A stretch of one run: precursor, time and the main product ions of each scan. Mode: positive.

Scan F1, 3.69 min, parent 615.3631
MZ = [70.030, 72.045, 84.012, 86.064, 101.040, 116.042, 120.053, 126.028, 167.095, 169.111, 183.128, 195.092, 197.109, 211.126, 217.115, 226.101, 227.085, 242.134, 245.113, 296.184, 308.185, 314.175, 342.171, 343.176, 358.203, 367.208, 409.237, 427.264, 455.261, 456.264, 472.287, 486.268, 537.301, 555.331, 583.322, 584.324]
intensity = [313, 118, 129, 312, 163, 901, 471, 157, 127, 226, 300, 272, 218, 318, 333, 294, 482, 151, 388, 179, 247, 200, 1000, 228, 184, 165, 198, 345, 717, 221, 277, 175, 199, 181, 830, 313]

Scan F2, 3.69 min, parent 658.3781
MZ = [70.030, 86.064, 120.053, 126.027, 129.075, 167.096, 169.111, 171.055, 183.129, 189.067, 195.093, 197.109, 211.127, 217.117, 227.086, 229.137, 245.098, 246.101, 263.125, 296.185, 308.185, 314.175, 342.172, 358.205, 360.182, 409.238, 427.263, 455.260, 456.262, 472.286, 486.267, 537.302, 555.330, 583.323, 584.325, 638.351]
intensity = [140, 92, 142, 55, 53, 49, 87, 59, 116, 129, 72, 102, 123, 89, 56, 107, 1000, 115, 123, 67, 53, 59, 236, 50, 176, 52, 86, 213, 46, 93, 56, 41, 60, 363, 155, 64]

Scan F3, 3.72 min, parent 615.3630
MZ = [70.030, 72.046, 84.011, 86.064, 98.029, 101.042, 116.042, 120.053, 126.029, 167.095, 169.111, 183.129, 195.093, 197.109, 211.127, 217.115, 226.101, 227.086, 245.112, 308.186, 314.173, 342.172, 343.175, 358.205, 409.238, 427.264, 455.261, 456.264, 472.288, 486.268, 522.326, 537.303, 541.292, 555.327, 583.323, 584.323]
intensity = [378, 168, 129, 432, 140, 151, 869, 385, 165, 172, 214, 366, 319, 248, 394, 318, 271, 294, 451, 249, 274, 1000, 210, 125, 215, 322, 587, 190, 283, 182, 134, 221, 160, 180, 721, 289]

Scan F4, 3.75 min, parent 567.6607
MZ = [70.030, 86.064, 118.058, 167.060, 169.112, 170.115, 183.128, 195.057, 197.109, 211.125, 213.070, 231.154, 241.066, 310.202, 338.125, 339.127, 388.735, 390.723, 404.720, 405.222, 409.202, 410.208, 410.244, 437.198, 438.198, 447.264, 461.264, 461.767, 467.269, 496.802, 510.800, 511.302, 511.802, 550.284, 559.328, 559.829]
intensity = [181, 309, 162, 58, 1000, 115, 200, 84, 310, 110, 62, 326, 96, 90, 488, 74, 74, 65, 102, 83, 324, 65, 67, 426, 111, 59, 97, 61, 68, 78, 208, 137, 68, 85, 76, 61]

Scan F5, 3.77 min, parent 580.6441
MZ = [70.030, 84.011, 86.064, 118.058, 167.059, 169.111, 195.057, 197.108, 213.069, 231.153, 241.066, 263.125, 338.125, 424.207, 478.230, 500.282, 514.271]
intensity = [443, 150, 631, 203, 223, 1000, 216, 213, 147, 410, 135, 330, 128, 334, 150, 189, 134]

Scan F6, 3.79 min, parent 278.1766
MZ = [84.048, 91.022, 92.026, 103.024, 105.040, 106.044, 115.026, 117.042, 118.045, 128.035, 129.043, 141.044, 153.046, 155.062, 156.066, 178.056, 179.063, 180.068, 190.058, 191.065, 192.071, 193.080, 203.066, 204.074, 205.082, 206.085, 207.098, 216.075, 217.083, 218.091, 219.095, 231.100, 233.116, 234.119, 251.067, 278.176]
intensity = [48, 443, 44, 50, 538, 39, 130, 613, 55, 40, 248, 98, 62, 377, 46, 299, 372, 54, 73, 1000, 282, 155, 337, 328, 545, 75, 34, 39, 123, 729, 114, 40, 688, 112, 41, 299]

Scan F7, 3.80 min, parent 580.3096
MZ = [70.030, 72.046, 84.011, 86.064, 118.058, 120.054, 129.076, 167.059, 169.111, 195.057, 197.109, 213.068, 229.140, 231.153, 241.065, 263.124, 338.123, 424.206, 478.230, 500.281]
intensity = [576, 155, 142, 744, 300, 167, 212, 225, 1000, 204, 307, 201, 144, 325, 159, 461, 198, 200, 153, 167]

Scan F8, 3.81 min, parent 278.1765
MZ = [84.048, 91.022, 92.026, 103.023, 105.040, 106.044, 115.026, 117.042, 118.045, 128.035, 129.043, 141.044, 153.046, 155.062, 156.065, 178.056, 179.063, 180.068, 190.057, 191.065, 192.071, 193.080, 202.058, 203.066, 204.073, 205.082, 206.085, 207.097, 217.083, 218.091, 219.094, 231.098, 233.116, 234.120, 251.066, 278.177]
intensity = [45, 375, 36, 45, 506, 49, 125, 616, 52, 48, 224, 88, 49, 371, 52, 275, 314, 32, 74, 1000, 273, 128, 32, 326, 317, 532, 86, 54, 135, 667, 115, 46, 688, 104, 40, 302]

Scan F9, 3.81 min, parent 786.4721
MZ = [70.030, 86.064, 120.052, 183.128, 185.145, 189.066, 209.074, 211.125, 231.154, 232.156, 280.152, 308.150, 324.217, 360.183, 393.242, 394.246, 421.238, 422.241, 441.301, 442.304, 461.265, 478.262, 479.266, 552.318, 552.820, 566.317, 566.819, 567.323, 614.843, 615.346, 615.845, 671.388, 671.890, 711.392, 728.429, 782.890]
intensity = [201, 479, 78, 511, 94, 128, 112, 535, 1000, 100, 254, 143, 253, 91, 403, 122, 315, 82, 525, 158, 99, 433, 115, 206, 129, 277, 176, 78, 224, 175, 85, 143, 128, 89, 89, 79]

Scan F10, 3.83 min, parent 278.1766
MZ = [84.048, 91.022, 92.026, 103.024, 105.040, 106.044, 115.026, 117.042, 118.045, 129.043, 141.044, 153.046, 154.052, 155.062, 156.065, 178.056, 179.064, 180.067, 190.057, 191.065, 192.071, 193.080, 194.084, 203.066, 204.073, 205.082, 206.085, 207.098, 216.076, 217.083, 218.091, 219.094, 233.115, 234.119, 251.067, 278.176]
intensity = [77, 519, 44, 60, 555, 53, 150, 666, 43, 219, 87, 44, 36, 357, 61, 330, 363, 44, 75, 1000, 262, 171, 36, 359, 340, 530, 92, 48, 36, 136, 682, 124, 644, 118, 51, 281]

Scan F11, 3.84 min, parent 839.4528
MZ = [86.063, 169.111, 189.067, 197.109, 199.088, 227.085, 231.153, 263.126, 268.187, 292.117, 296.185, 310.129, 340.177, 342.173, 360.182, 381.205, 382.208, 409.202, 410.205, 437.199, 455.260, 480.278, 481.281, 489.233, 490.237, 508.273, 509.277, 510.275, 555.333, 583.323, 584.326, 607.344, 608.347, 609.348, 809.422, 810.424]
intensity = [65, 230, 85, 78, 68, 268, 45, 158, 61, 51, 63, 177, 140, 110, 79, 391, 77, 835, 218, 49, 141, 212, 78, 292, 90, 1000, 316, 61, 56, 519, 186, 396, 141, 44, 116, 58]

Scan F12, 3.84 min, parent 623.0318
MZ = [125.965, 189.067, 269.924, 289.930, 329.948, 331.943, 333.939, 351.949, 353.946, 373.955, 393.963, 395.959, 413.970, 415.965, 455.983, 457.978, 475.989, 477.985, 478.983, 540.004, 541.008, 558.015, 623.031]
intensity = [39, 86, 46, 73, 45, 116, 38, 95, 47, 45, 236, 43, 152, 112, 192, 58, 211, 377, 44, 1000, 94, 318, 937]

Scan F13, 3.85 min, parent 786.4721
MZ = [70.030, 86.064, 115.058, 120.053, 127.060, 155.058, 171.053, 183.128, 189.066, 199.091, 209.075, 211.126, 226.099, 229.138, 231.153, 244.113, 263.124, 280.151, 322.106, 324.217, 360.185, 393.245, 421.240, 441.300, 442.305, 478.264, 479.266, 552.317, 566.315, 601.336, 614.843, 615.347, 671.383, 754.881, 782.891, 783.391]
intensity = [462, 635, 157, 411, 150, 289, 311, 538, 1000, 178, 216, 607, 246, 369, 769, 199, 324, 196, 352, 296, 393, 293, 240, 452, 156, 371, 164, 235, 383, 160, 237, 209, 160, 153, 456, 231]

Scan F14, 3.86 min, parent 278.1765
MZ = [84.048, 91.022, 103.024, 105.040, 106.043, 115.026, 117.042, 118.045, 128.036, 129.044, 130.975, 141.044, 153.047, 155.062, 178.056, 179.063, 180.068, 190.057, 191.065, 192.070, 193.080, 203.066, 204.074, 205.057, 205.082, 206.059, 206.085, 217.083, 218.091, 219.095, 231.101, 233.055, 233.115, 234.119, 251.066, 278.176]
intensity = [95, 486, 83, 492, 70, 174, 694, 55, 48, 272, 46, 112, 45, 334, 363, 309, 52, 52, 1000, 288, 193, 373, 306, 306, 604, 62, 108, 168, 753, 137, 51, 162, 703, 74, 179, 257]

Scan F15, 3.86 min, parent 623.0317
MZ = [125.965, 189.067, 269.924, 287.934, 289.930, 290.915, 331.944, 333.939, 351.951, 353.947, 373.957, 393.963, 395.959, 413.970, 415.966, 455.983, 457.977, 475.989, 477.985, 478.984, 540.004, 541.006, 558.014, 623.031]
intensity = [41, 101, 44, 43, 63, 43, 127, 41, 76, 41, 41, 246, 41, 128, 140, 204, 63, 223, 362, 39, 1000, 96, 321, 946]

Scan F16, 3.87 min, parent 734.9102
MZ = [70.030, 86.027, 86.064, 120.053, 127.059, 129.075, 132.039, 155.058, 169.111, 171.054, 183.128, 188.083, 189.066, 190.069, 199.089, 200.072, 211.126, 227.086, 229.137, 231.153, 263.126, 284.111, 313.165, 318.136, 370.190, 441.299, 488.248, 510.288, 517.803, 573.338, 583.322, 601.336, 644.011, 652.401, 680.400, 681.403]
intensity = [49, 77, 180, 105, 40, 43, 57, 40, 49, 48, 66, 38, 1000, 122, 37, 69, 91, 78, 42, 146, 85, 49, 88, 37, 51, 65, 38, 43, 38, 43, 58, 52, 38, 49, 97, 36]

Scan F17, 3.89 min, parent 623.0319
MZ = [189.067, 287.934, 289.931, 290.915, 329.948, 331.943, 333.941, 351.951, 353.946, 373.954, 391.968, 393.963, 395.960, 413.971, 415.966, 455.982, 457.980, 475.989, 477.985, 540.004, 541.006, 558.015, 623.031]
intensity = [98, 53, 76, 40, 39, 122, 42, 89, 44, 44, 39, 248, 38, 163, 136, 185, 65, 210, 386, 1000, 99, 335, 904]

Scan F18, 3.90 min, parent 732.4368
MZ = [70.030, 86.027, 86.064, 120.053, 127.060, 129.075, 132.040, 143.093, 155.056, 169.111, 171.055, 172.074, 183.128, 188.083, 189.066, 190.071, 199.092, 200.072, 211.125, 227.086, 229.138, 231.153, 263.125, 284.111, 313.164, 324.216, 370.188, 441.302, 461.265, 517.811, 560.809, 561.308, 567.309, 601.330, 652.399, 680.398]
intensity = [95, 78, 252, 89, 58, 67, 50, 62, 80, 65, 76, 91, 126, 81, 1000, 61, 53, 103, 155, 83, 53, 302, 119, 57, 161, 54, 91, 115, 52, 47, 49, 68, 52, 53, 51, 93]

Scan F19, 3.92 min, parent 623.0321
MZ = [125.964, 189.067, 269.922, 287.936, 289.931, 290.914, 291.926, 311.936, 331.943, 351.950, 353.945, 393.963, 413.970, 415.965, 455.982, 457.978, 475.990, 477.985, 540.004, 541.008, 558.015, 623.031]
intensity = [39, 48, 40, 40, 70, 43, 40, 38, 114, 75, 39, 213, 161, 131, 195, 62, 210, 374, 1000, 107, 325, 908]

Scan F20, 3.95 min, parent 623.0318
MZ = [189.067, 269.923, 287.934, 289.931, 290.915, 291.925, 331.944, 333.940, 351.950, 353.945, 373.956, 393.964, 395.960, 413.970, 415.966, 455.983, 457.978, 475.990, 477.985, 478.983, 540.004, 541.007, 558.016, 623.032]
intensity = [139, 49, 40, 65, 42, 38, 111, 39, 82, 41, 46, 232, 45, 131, 136, 195, 53, 215, 391, 39, 1000, 96, 341, 864]

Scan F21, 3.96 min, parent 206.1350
MZ = [79.020, 103.024, 105.040, 106.044]
intensity = [107, 158, 1000, 54]

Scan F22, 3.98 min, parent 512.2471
MZ = [70.029, 84.048, 86.064, 110.043, 115.058, 120.053, 127.059, 129.076, 130.037, 136.050, 141.076, 143.093, 147.051, 153.042, 156.056, 169.111, 171.054, 213.120, 217.115, 221.111, 222.115, 226.136, 231.106, 241.117, 242.120, 245.111, 249.108, 250.112, 263.124, 266.149, 269.115, 270.120, 310.179, 311.183, 338.176, 484.248]
intensity = [207, 88, 74, 160, 141, 182, 49, 206, 58, 165, 61, 71, 50, 452, 72, 78, 54, 157, 99, 322, 91, 95, 80, 377, 72, 54, 1000, 258, 134, 53, 406, 112, 658, 147, 88, 59]

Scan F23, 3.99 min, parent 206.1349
MZ = [79.021, 103.024, 105.040, 106.043]
intensity = [111, 165, 1000, 49]

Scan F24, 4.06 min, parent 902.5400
MZ = [70.029, 86.063, 120.053, 127.060, 129.075, 143.056, 143.092, 155.060, 171.055, 189.067, 211.163, 227.086, 228.117, 239.160, 263.123, 279.158, 280.162, 290.137, 313.213, 318.133, 319.137, 336.178, 341.171, 341.208, 342.167, 342.214, 352.250, 409.277, 426.301, 427.301, 449.234, 450.237, 451.241, 454.296, 562.322, 902.538]
intensity = [35, 85, 136, 32, 39, 43, 61, 40, 148, 34, 46, 41, 50, 65, 32, 143, 36, 36, 69, 202, 33, 34, 34, 215, 31, 54, 52, 37, 205, 32, 1000, 261, 42, 96, 68, 324]

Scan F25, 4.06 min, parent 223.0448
MZ = [73.013, 82.946, 91.022, 92.989, 93.038, 98.946, 110.042, 130.974, 135.093, 148.994, 151.003, 152.979, 154.045, 169.012, 190.982, 191.982, 196.956, 207.013, 208.011, 208.992, 209.994, 210.990, 214.966]
intensity = [61, 59, 46, 42, 52, 56, 60, 197, 41, 60, 80, 49, 45, 161, 683, 55, 89, 558, 114, 1000, 144, 59, 52]

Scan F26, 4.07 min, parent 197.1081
MZ = [70.030, 72.046, 83.026, 92.989, 98.030, 98.944, 100.046, 110.040, 111.999, 116.957, 124.085, 126.051, 132.929, 136.076, 136.992, 137.048, 141.111, 148.988, 149.080, 153.043, 154.050, 155.059, 161.086, 169.111, 195.094, 197.108]
intensity = [560, 212, 38, 41, 587, 120, 65, 44, 132, 45, 414, 53, 51, 46, 39, 67, 66, 69, 41, 240, 1000, 59, 43, 278, 47, 342]

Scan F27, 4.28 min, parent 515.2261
MZ = [70.030, 130.038, 215.099, 218.079, 219.083, 246.076, 247.107, 248.111, 255.098, 256.100, 275.104, 276.107, 283.094, 284.097, 303.101, 304.104, 344.166, 345.169, 351.142, 370.169, 372.163, 373.165, 390.175, 400.158, 425.181, 487.230, 488.233]
intensity = [32, 95, 60, 183, 46, 65, 264, 49, 859, 143, 317, 74, 876, 168, 333, 94, 1000, 276, 36, 57, 108, 35, 58, 33, 43, 95, 54]

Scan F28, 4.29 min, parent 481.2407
MZ = [70.030, 130.039, 153.042, 184.091, 213.120, 214.124, 221.111, 222.114, 241.117, 242.121, 249.107, 250.112, 269.114, 270.118, 310.180, 311.183, 338.176, 339.178, 453.245]
intensity = [32, 66, 217, 74, 241, 39, 209, 40, 427, 94, 360, 71, 396, 90, 1000, 238, 100, 31, 61]

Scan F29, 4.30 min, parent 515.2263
MZ = [70.030, 110.043, 116.043, 127.058, 129.076, 130.038, 155.057, 215.101, 218.079, 219.085, 226.137, 246.075, 247.107, 248.110, 255.098, 256.102, 275.104, 276.107, 283.094, 284.098, 303.101, 304.105, 333.129, 344.167, 345.170, 351.141, 369.157, 370.168, 372.161, 373.166, 390.172, 425.183, 487.229, 488.235]
intensity = [56, 37, 36, 30, 43, 56, 33, 65, 149, 40, 40, 39, 296, 62, 852, 133, 312, 91, 825, 187, 352, 65, 71, 1000, 335, 143, 63, 87, 142, 39, 67, 151, 105, 34]

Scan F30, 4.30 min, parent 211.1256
MZ = [68.960, 70.030, 72.010, 84.051, 86.064, 91.024, 92.987, 98.029, 99.058, 107.059, 109.036, 109.072, 110.033, 112.000, 114.063, 122.054, 122.995, 125.038, 126.004, 126.052, 130.973, 137.033, 138.102, 139.030, 152.039, 153.042, 154.049, 155.056, 155.130, 166.100, 179.085, 183.126, 193.104, 194.106, 209.136, 211.123]
intensity = [39, 483, 98, 49, 226, 42, 38, 632, 38, 42, 38, 43, 45, 55, 363, 81, 69, 42, 124, 49, 75, 72, 858, 58, 44, 163, 656, 82, 145, 112, 69, 208, 58, 74, 105, 1000]

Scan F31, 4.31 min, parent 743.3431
MZ = [70.029, 110.042, 120.053, 127.060, 129.076, 136.052, 143.057, 150.983, 155.058, 171.053, 207.094, 211.127, 227.098, 235.091, 236.094, 255.096, 263.125, 264.129, 296.162, 324.159, 325.161, 352.155, 364.142, 391.199]
intensity = [96, 43, 63, 90, 68, 32, 34, 34, 56, 45, 129, 43, 43, 902, 179, 156, 1000, 211, 106, 88, 35, 37, 106, 34]

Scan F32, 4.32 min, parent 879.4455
MZ = [183.128, 211.126, 255.098, 283.094, 284.097, 303.101, 304.104, 337.212, 344.166, 365.209, 372.162, 373.166, 400.159, 401.162, 480.277, 481.278]
intensity = [35, 43, 108, 1000, 179, 210, 43, 69, 74, 91, 193, 59, 130, 34, 179, 54]

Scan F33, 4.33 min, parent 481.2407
MZ = [70.030, 116.042, 120.052, 130.039, 153.042, 156.057, 184.091, 213.120, 214.122, 221.111, 241.117, 242.120, 249.107, 250.111, 269.114, 270.119, 310.180, 311.184, 338.176, 453.244]
intensity = [41, 36, 33, 66, 258, 39, 55, 225, 35, 211, 408, 71, 407, 79, 338, 92, 1000, 241, 138, 87]

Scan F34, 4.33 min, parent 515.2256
MZ = [70.029, 84.048, 86.027, 110.042, 116.042, 120.053, 129.075, 130.038, 136.049, 141.076, 155.059, 169.110, 171.055, 183.126, 195.091, 197.109, 215.101, 217.117, 218.081, 226.136, 231.111, 247.107, 255.098, 256.101, 275.105, 276.107, 283.095, 284.097, 303.101, 344.166, 345.170, 351.138, 370.170, 390.177, 425.186, 513.280]
intensity = [387, 127, 226, 264, 140, 304, 482, 127, 171, 104, 123, 143, 157, 85, 101, 110, 94, 96, 209, 107, 124, 174, 1000, 136, 397, 104, 701, 179, 388, 960, 317, 91, 89, 109, 129, 102]

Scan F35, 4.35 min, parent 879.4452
MZ = [70.029, 183.129, 211.126, 255.098, 283.094, 284.098, 303.102, 304.104, 337.215, 344.168, 365.211, 372.163, 373.164, 400.159, 480.276, 481.281, 497.218]
intensity = [30, 49, 47, 97, 1000, 209, 241, 54, 68, 119, 107, 235, 44, 162, 218, 53, 33]

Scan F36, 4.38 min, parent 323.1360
MZ = [70.029, 95.052, 98.954, 110.042, 113.030, 116.045, 130.976, 143.058, 148.989, 166.997, 246.964, 251.109, 323.136]
intensity = [90, 42, 68, 36, 47, 74, 57, 45, 116, 92, 41, 215, 1000]

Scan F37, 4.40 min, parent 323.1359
MZ = [92.987, 98.952, 110.040, 123.088, 129.076, 130.977, 148.990, 154.920, 162.105, 166.999, 193.105, 228.956, 246.957, 248.154, 251.109, 323.136]
intensity = [90, 62, 127, 62, 67, 206, 156, 73, 77, 85, 55, 55, 53, 66, 434, 1000]

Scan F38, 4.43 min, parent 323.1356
MZ = [84.052, 110.041, 120.050, 121.072, 130.975, 148.989, 149.071, 187.009, 193.062, 231.107, 246.968, 251.109, 252.112, 321.152, 323.136]
intensity = [30, 59, 35, 27, 107, 55, 26, 29, 28, 32, 26, 412, 44, 26, 1000]

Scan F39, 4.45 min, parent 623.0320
MZ = [125.964, 269.924, 287.935, 289.930, 290.914, 291.926, 331.944, 333.940, 351.951, 353.946, 373.956, 393.963, 413.970, 415.966, 455.982, 457.978, 475.990, 477.984, 540.003, 541.006, 558.014, 559.017, 623.032]
intensity = [37, 44, 50, 72, 40, 41, 127, 40, 82, 44, 43, 223, 143, 144, 198, 61, 227, 382, 1000, 94, 327, 38, 900]

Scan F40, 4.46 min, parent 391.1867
MZ = [126.993, 147.056, 154.992, 165.068, 170.989, 181.046, 195.025, 195.062, 211.060, 212.064, 227.058, 303.091, 318.117, 335.121, 336.126, 359.158, 360.162, 361.158, 374.183, 375.185, 376.183, 389.211, 391.187]
intensity = [44, 34, 68, 30, 31, 58, 29, 37, 336, 47, 62, 31, 125, 216, 45, 440, 133, 35, 943, 271, 76, 31, 1000]

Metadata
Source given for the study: Skin microbe isolates
Acquired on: impact HD
Material: culture extract of skin isolate
Medium: TSB
Extract: SPE HLB, 100% MeOH elution
Setting: human skin isolate
Title: Human Skin Microbiome Isolates
Tags: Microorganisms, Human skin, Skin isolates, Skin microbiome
